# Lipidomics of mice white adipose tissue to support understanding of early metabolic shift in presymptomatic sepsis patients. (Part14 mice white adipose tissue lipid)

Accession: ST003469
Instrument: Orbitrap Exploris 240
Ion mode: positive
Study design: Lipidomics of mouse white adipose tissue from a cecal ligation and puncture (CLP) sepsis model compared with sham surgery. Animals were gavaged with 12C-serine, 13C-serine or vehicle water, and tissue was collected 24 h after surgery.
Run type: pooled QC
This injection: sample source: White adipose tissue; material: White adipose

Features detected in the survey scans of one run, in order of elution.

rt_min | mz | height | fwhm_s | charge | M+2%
1.44 | 283.048 | 5.0e6 | 4 | - | -
1.44 | 548.301 | 3.9e6 | 3 | - | -
1.44 | 227.040 | 3.4e6 | 4 | - | -
1.44 | 484.152 | 3.3e6 | 5 | - | -
1.44 | 524.202 | 3.2e6 | 6 | 1 | -
1.44 | 256.300 | 2.7e6 | 4 | - | -
1.44 | 462.146 | 2.2e6 | 4 | - | -
1.44 | 228.022 | 2.0e6 | 3 | - | -
1.44 | 359.029 | 1.8e6 | 4 | - | -
1.44 | 209.011 | 1.3e6 | 5 | - | -
1.44 | 209.102 | 1.2e6 | 5 | - | -
1.44 | 252.018 | 8.6e5 | 6 | - | -
1.45 | 531.274 | 6.6e6 | 4 | 1 | -
1.45 | 267.036 | 1.5e6 | 3 | - | -
1.45 | 576.332 | 1.3e6 | 5 | - | -
1.46 | 504.085 | 2.4e6 | 4 | - | -
1.46 | 249.058 | 1.5e6 | 5 | - | -
1.47 | 424.363 | 1.2e6 | 4 | - | -
1.48 | 487.352 | 1.2e6 | 3 | - | -
1.49 | 480.309 | 8.1e5 | 4 | - | -
1.49 | 482.405 | 5.6e5 | 10 | - | -
1.51 | 480.345 | 1.2e6 | 5 | - | -
1.51 | 363.310 | 8.0e5 | 3 | - | -
1.53 | 505.087 | 4.2e6 | 4 | 1 | 30
1.53 | 568.155 | 2.5e6 | 4 | 1 | 35
1.53 | 311.258 | 1.1e6 | 9 | - | -
1.53 | 380.337 | 7.6e5 | 3 | - | -
1.53 | 582.171 | 6.6e5 | 3 | - | -
1.53 | 432.068 | 6.0e5 | 5 | - | -
1.54 | 561.053 | 9.4e5 | 4 | 1 | 41
1.54 | 545.079 | 8.6e5 | 3 | 1 | -
1.56 | 412.379 | 1.4e6 | 3 | 1 | -
1.56 | 319.284 | 7.4e5 | 4 | 1 | -
1.57 | 373.081 | 2.9e6 | 4 | 1 | 20
1.57 | 558.134 | 1.4e6 | 5 | 1 | 33
1.58 | 710.395 | 5.4e6 | 3 | 1 | 10
1.58 | 637.305 | 2.9e6 | 3 | 1 | 7
1.58 | 682.363 | 2.4e6 | 3 | 1 | 8
1.58 | 696.379 | 8.5e5 | 3 | 1 | -
1.58 | 597.135 | 6.1e5 | 4 | - | -
1.60 | 510.356 | 6.1e5 | 5 | 1 | -
1.62 | 438.298 | 9.6e5 | 5 | 1 | -
1.66 | 658.205 | 1.1e6 | 3 | 1 | 43
1.67 | 595.137 | 1.4e6 | 5 | 1 | -
1.67 | 613.147 | 1.1e6 | 5 | 1 | 40
1.67 | 532.421 | 1.0e6 | 4 | 1 | 7
1.67 | 504.390 | 9.4e5 | 4 | 1 | 9
1.68 | 481.314 | 1.3e6 | 3 | 1 | -
1.68 | 441.321 | 8.8e5 | 4 | 1 | -
1.68 | 381.300 | 7.1e5 | 4 | 1 | -
1.68 | 476.358 | 5.4e5 | 4 | 1 | -
1.70 | 486.415 | 6.1e5 | 4 | 1 | -
1.70 | 458.384 | 5.5e5 | 3 | 1 | -
1.72 | 505.087 | 5.2e6 | 5 | 1 | 30
1.72 | 523.097 | 5.0e6 | 6 | 1 | 30
1.72 | 540.124 | 4.1e6 | 3 | 1 | 33
1.72 | 568.155 | 2.2e6 | 5 | 1 | 37
1.72 | 561.053 | 6.5e5 | 5 | 1 | 33
1.73 | 429.089 | 1.1e6 | 8 | 1 | 26
1.75 | 462.313 | 1.1e6 | 4 | 1 | -
1.79 | 355.070 | 3.0e6 | 7 | 1 | 16
1.79 | 613.147 | 9.2e5 | 5 | 1 | 38
1.81 | 464.410 | 1.5e6 | 4 | 1 | 5
1.83 | 382.368 | 4.1e6 | 4 | 1 | 3
1.83 | 373.081 | 1.3e6 | 5 | 1 | 17
1.83 | 556.155 | 1.1e6 | 6 | 1 | 26
1.84 | 300.290 | 2.0e6 | 4 | 1 | -
1.85 | 521.118 | 3.0e6 | 5 | 1 | 30
1.85 | 584.188 | 1.3e6 | 5 | 1 | 33
1.86 | 630.174 | 2.2e6 | 5 | 1 | 37
1.86 | 686.237 | 7.7e5 | 4 | 1 | 44
1.86 | 561.110 | 6.9e5 | 5 | 1 | 25
1.87 | 428.373 | 5.5e6 | 5 | 1 | 5
1.88 | 540.124 | 4.4e6 | 4 | 1 | 33
1.88 | 505.087 | 4.3e6 | 5 | 1 | 28
1.88 | 568.155 | 3.0e6 | 4 | 1 | 35
1.88 | 582.171 | 9.8e5 | 4 | 1 | -
1.92 | 427.303 | 8.5e5 | 4 | 1 | -
1.93 | 387.311 | 6.7e5 | 5 | 1 | -
1.95 | 454.389 | 5.4e5 | 3 | 1 | -
1.96 | 326.305 | 8.8e5 | 3 | - | -
1.99 | 576.106 | 7.1e6 | 7 | - | -
1.99 | 578.104 | 3.3e6 | 7 | 1 | -
2.00 | 298.347 | 5.5e6 | 5 | - | -
2.00 | 447.118 | 5.1e6 | 6 | 1 | -
2.00 | 536.166 | 3.1e6 | 5 | - | -
2.00 | 587.204 | 1.7e6 | 7 | - | -
2.02 | 268.978 | 4.7e6 | 4 | - | -
2.02 | 229.001 | 4.3e6 | 4 | - | -
2.02 | 267.000 | 3.3e6 | 5 | - | -
2.02 | 482.324 | 2.9e6 | 5 | - | -
2.02 | 429.089 | 2.9e6 | 5 | - | -
2.02 | 227.451 | 2.8e6 | 5 | - | -
2.02 | 372.128 | 2.7e6 | 5 | - | -
2.02 | 341.054 | 2.6e6 | 6 | - | -
2.02 | 415.127 | 2.1e6 | 4 | - | -
2.03 | 227.022 | 6.7e6 | 5 | - | -
2.03 | 503.108 | 6.3e6 | 5 | 1 | 29
2.03 | 248.059 | 5.6e6 | 5 | - | -
2.03 | 581.189 | 3.2e6 | 6 | - | -
